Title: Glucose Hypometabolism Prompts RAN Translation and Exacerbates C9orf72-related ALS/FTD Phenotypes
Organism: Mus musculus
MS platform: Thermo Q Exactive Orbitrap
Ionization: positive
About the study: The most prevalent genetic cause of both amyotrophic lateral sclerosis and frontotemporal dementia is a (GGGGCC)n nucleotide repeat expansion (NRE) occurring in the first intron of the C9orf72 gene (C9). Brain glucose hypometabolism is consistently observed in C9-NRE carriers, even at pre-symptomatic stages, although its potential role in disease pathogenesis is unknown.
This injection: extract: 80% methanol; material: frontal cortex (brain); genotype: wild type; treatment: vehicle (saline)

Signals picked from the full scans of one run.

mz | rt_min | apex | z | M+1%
269.118 | 5.17 | 1.6e5 | - | -
840.246 | 5.17 | 9.7e4 | - | -
136.055 | 5.17 | 9.5e4 | - | -
194.084 | 5.17 | 8.2e4 | - | -
73.028 | 5.17 | 7.5e4 | - | -
140.143 | 5.17 | 5.9e4 | - | -
71.012 | 5.17 | 4.0e4 | - | -
79.989 | 5.17 | 3.2e4 | - | -
107.966 | 5.17 | 2.3e4 | - | -
268.075 | 5.19 | 2.6e5 | - | -
268.139 | 5.19 | 2.1e5 | - | -
268.071 | 5.19 | 2.0e5 | - | -
544.187 | 5.19 | 1.7e5 | - | -
268.062 | 5.19 | 1.6e5 | - | -
268.039 | 5.19 | 1.3e5 | - | -
268.053 | 5.19 | 1.3e5 | - | -
268.161 | 5.19 | 1.2e5 | - | -
268.148 | 5.19 | 1.2e5 | - | -
313.112 | 5.19 | 7.0e4 | - | -
160.169 | 5.19 | 6.8e4 | - | -
137.067 | 5.19 | 3.4e4 | - | -
366.071 | 5.19 | 3.2e4 | - | -
213.097 | 5.21 | 2.1e5 | - | -
293.102 | 5.21 | 1.3e5 | - | -
160.061 | 5.21 | 1.2e5 | - | -
148.060 | 5.21 | 8.6e4 | - | -
250.179 | 5.21 | 8.5e4 | - | -
311.113 | 5.23 | 1.4e5 | - | -
564.169 | 5.23 | 8.1e4 | - | -
178.071 | 5.23 | 8.1e4 | - | -
170.117 | 5.23 | 7.9e4 | - | -
298.114 | 5.23 | 7.0e4 | - | -
236.159 | 5.23 | 4.0e4 | - | -
133.048 | 5.23 | 3.1e4 | - | -
163.128 | 5.23 | 2.8e4 | - | -
136.053 | 5.23 | 2.6e4 | - | -
290.084 | 5.24 | 3.2e5 | - | -
587.147 | 5.24 | 2.4e5 | 1 | 33
126.127 | 5.24 | 1.3e5 | - | -
180.101 | 5.24 | 6.3e4 | - | -
100.087 | 5.24 | 2.4e4 | - | -
565.166 | 5.26 | 2.4e5 | 1 | 40
192.137 | 5.26 | 1.7e5 | - | -
542.187 | 5.26 | 1.6e5 | - | -
250.050 | 5.26 | 1.3e5 | - | -
633.166 | 5.26 | 7.7e4 | - | -
514.190 | 5.26 | 7.2e4 | - | -
187.122 | 5.26 | 7.1e4 | - | -
818.263 | 5.26 | 6.6e4 | - | -
233.148 | 5.26 | 5.9e4 | - | -
183.148 | 5.26 | 3.3e4 | - | -
164.055 | 5.26 | 3.0e4 | - | -
183.048 | 5.26 | 2.8e4 | - | -
126.102 | 5.26 | 2.8e4 | - | -
754.269 | 5.26 | 2.7e4 | - | -
127.061 | 5.26 | 2.4e4 | - | -
144.174 | 5.28 | 9.8e4 | - | -
350.093 | 5.28 | 9.3e4 | - | -
407.096 | 5.28 | 9.3e4 | - | -
461.178 | 5.28 | 7.9e4 | - | -
271.104 | 5.28 | 5.0e4 | - | -
143.125 | 5.28 | 3.0e4 | - | -
247.159 | 5.28 | 2.4e4 | - | -
80.948 | 5.28 | 2.4e4 | - | -
270.146 | 5.30 | 2.7e5 | - | -
119.035 | 5.30 | 9.5e4 | - | -
127.086 | 5.30 | 8.1e4 | - | -
213.123 | 5.30 | 7.9e4 | - | -
586.150 | 5.30 | 6.6e4 | - | -
481.197 | 5.30 | 4.0e4 | - | -
181.134 | 5.32 | 6.6e4 | - | -
239.138 | 5.32 | 5.0e4 | - | -
164.091 | 5.32 | 3.1e4 | - | -
230.211 | 5.34 | 1.3e5 | - | -
139.049 | 5.34 | 8.2e4 | - | -
257.112 | 5.34 | 7.3e4 | - | -
371.079 | 5.34 | 7.1e4 | - | -
145.133 | 5.34 | 6.9e4 | - | -
230.185 | 5.34 | 6.4e4 | - | -
175.118 | 5.34 | 2.4e4 | - | -
211.125 | 5.34 | 2.1e4 | - | -
128.953 | 5.36 | 3.1e5 | - | -
258.108 | 5.36 | 9.1e4 | - | -
252.158 | 5.36 | 6.2e4 | - | -
316.160 | 5.36 | 5.1e4 | - | -
135.120 | 5.36 | 5.0e4 | - | -
234.205 | 5.36 | 4.3e4 | - | -
207.158 | 5.36 | 4.2e4 | - | -
390.087 | 5.38 | 9.6e4 | - | -
268.190 | 5.38 | 4.5e4 | - | -
190.107 | 5.38 | 4.0e4 | - | -
316.079 | 5.38 | 3.6e4 | - | -
237.161 | 5.38 | 2.3e4 | - | -
152.047 | 5.38 | 2.1e4 | - | -
347.148 | 5.40 | 2.3e5 | - | -
229.154 | 5.40 | 2.2e5 | 1 | 12
112.050 | 5.40 | 9.1e4 | - | -
144.927 | 5.40 | 7.6e4 | - | -
494.016 | 5.40 | 5.4e4 | - | -
210.086 | 5.40 | 4.7e4 | - | -
373.078 | 5.40 | 4.3e4 | - | -
448.073 | 5.40 | 4.1e4 | - | -
147.076 | 5.40 | 4.1e4 | - | -
290.267 | 5.40 | 3.8e4 | - | -
684.199 | 5.40 | 3.4e4 | - | -
166.086 | 5.43 | 1.5e5 | - | -
276.179 | 5.43 | 1.0e5 | - | -
112.112 | 5.43 | 8.6e4 | - | -
145.097 | 5.43 | 3.4e4 | - | -
208.169 | 5.43 | 3.2e4 | - | -
167.153 | 5.43 | 2.7e4 | - | -
168.112 | 5.43 | 2.7e4 | - | -
197.128 | 5.43 | 2.5e4 | - | -
253.127 | 5.45 | 6.3e4 | - | -
204.195 | 5.45 | 5.8e4 | - | -
146.018 | 5.45 | 5.2e4 | - | -
172.111 | 5.45 | 3.4e4 | - | -
181.134 | 5.45 | 2.6e4 | - | -
256.132 | 5.47 | 4.3e4 | - | -
224.127 | 5.47 | 3.1e4 | - | -
377.227 | 5.47 | 3.0e4 | - | -
257.148 | 5.47 | 2.7e4 | - | -
219.173 | 5.47 | 2.4e4 | - | -
214.098 | 5.47 | 2.3e4 | - | -
160.096 | 5.47 | 2.3e4 | - | -
136.066 | 5.49 | 1.7e5 | - | -
381.161 | 5.49 | 1.3e5 | - | -
165.113 | 5.49 | 7.9e4 | - | -
158.043 | 5.49 | 3.4e4 | - | -
239.009 | 5.49 | 2.6e4 | - | -
170.153 | 5.49 | 2.4e4 | - | -
186.112 | 5.49 | 2.1e4 | - | -
136.111 | 5.51 | 3.0e5 | 1 | 10
270.153 | 5.51 | 1.2e5 | - | -
169.133 | 5.51 | 5.6e4 | - | -
314.090 | 5.51 | 5.3e4 | - | -
168.945 | 5.51 | 4.3e4 | - | -
83.057 | 5.51 | 3.3e4 | - | -
79.989 | 5.51 | 2.4e4 | - | -
173.128 | 5.51 | 2.1e4 | - | -
249.120 | 5.53 | 2.0e5 | - | -
108.068 | 5.53 | 8.7e4 | - | -
275.109 | 5.53 | 4.2e4 | - | -
180.129 | 5.53 | 4.0e4 | - | -
274.163 | 5.53 | 2.8e4 | - | -
211.126 | 5.53 | 2.6e4 | - | -
314.174 | 5.53 | 2.3e4 | - | -
224.144 | 5.53 | 2.1e4 | - | -
177.138 | 5.53 | 2.1e4 | - | -
254.174 | 5.55 | 1.2e5 | - | -
163.086 | 5.55 | 3.0e4 | - | -
214.144 | 5.55 | 2.6e4 | - | -
175.086 | 5.55 | 2.4e4 | - | -
129.102 | 5.57 | 9.8e4 | - | -
188.127 | 5.57 | 5.4e4 | - | -
104.070 | 5.60 | 3.4e5 | - | -
126.066 | 5.60 | 6.8e4 | - | -
137.107 | 5.60 | 5.3e4 | - | -
119.060 | 5.60 | 2.7e4 | - | -
115.050 | 5.60 | 2.3e4 | - | -
250.142 | 5.60 | 2.3e4 | - | -
114.061 | 5.62 | 3.8e5 | 1 | 5
114.060 | 5.62 | 1.7e5 | 1 | 11
86.071 | 5.62 | 9.2e4 | - | -
114.058 | 5.62 | 8.3e4 | - | -
114.073 | 5.62 | 7.9e4 | - | -
179.117 | 5.62 | 5.5e4 | - | -
170.117 | 5.62 | 5.3e4 | - | -
208.127 | 5.62 | 3.0e4 | - | -
262.980 | 5.62 | 2.9e4 | - | -
193.133 | 5.62 | 2.7e4 | - | -
129.146 | 5.62 | 2.3e4 | - | -
106.065 | 5.62 | 2.3e4 | - | -
210.133 | 5.64 | 2.1e5 | - | -
152.021 | 5.64 | 2.0e5 | - | -
199.122 | 5.64 | 1.3e5 | - | -
203.138 | 5.64 | 8.0e4 | - | -
142.159 | 5.64 | 6.8e4 | - | -
134.096 | 5.64 | 4.6e4 | - | -
240.032 | 5.64 | 2.8e4 | - | -
199.056 | 5.64 | 2.5e4 | - | -
440.069 | 5.64 | 2.2e4 | - | -
228.121 | 5.66 | 3.6e5 | 1 | 8
249.106 | 5.66 | 2.1e5 | - | -
177.074 | 5.66 | 2.1e5 | - | -
155.092 | 5.66 | 1.7e5 | - | -
248.163 | 5.66 | 5.9e4 | - | -
289.046 | 5.66 | 4.1e4 | - | -
148.042 | 5.66 | 3.8e4 | - | -
271.091 | 5.66 | 3.6e4 | - | -
127.050 | 5.66 | 3.6e4 | - | -
253.060 | 5.66 | 3.3e4 | - | -
195.148 | 5.66 | 3.2e4 | - | -
106.050 | 5.66 | 2.7e4 | - | -
218.050 | 5.66 | 2.5e4 | - | -
213.112 | 5.66 | 2.4e4 | - | -
134.071 | 5.66 | 2.4e4 | - | -
160.112 | 5.66 | 2.3e4 | - | -
203.117 | 5.66 | 2.1e4 | - | -
186.091 | 5.68 | 1.7e5 | - | -
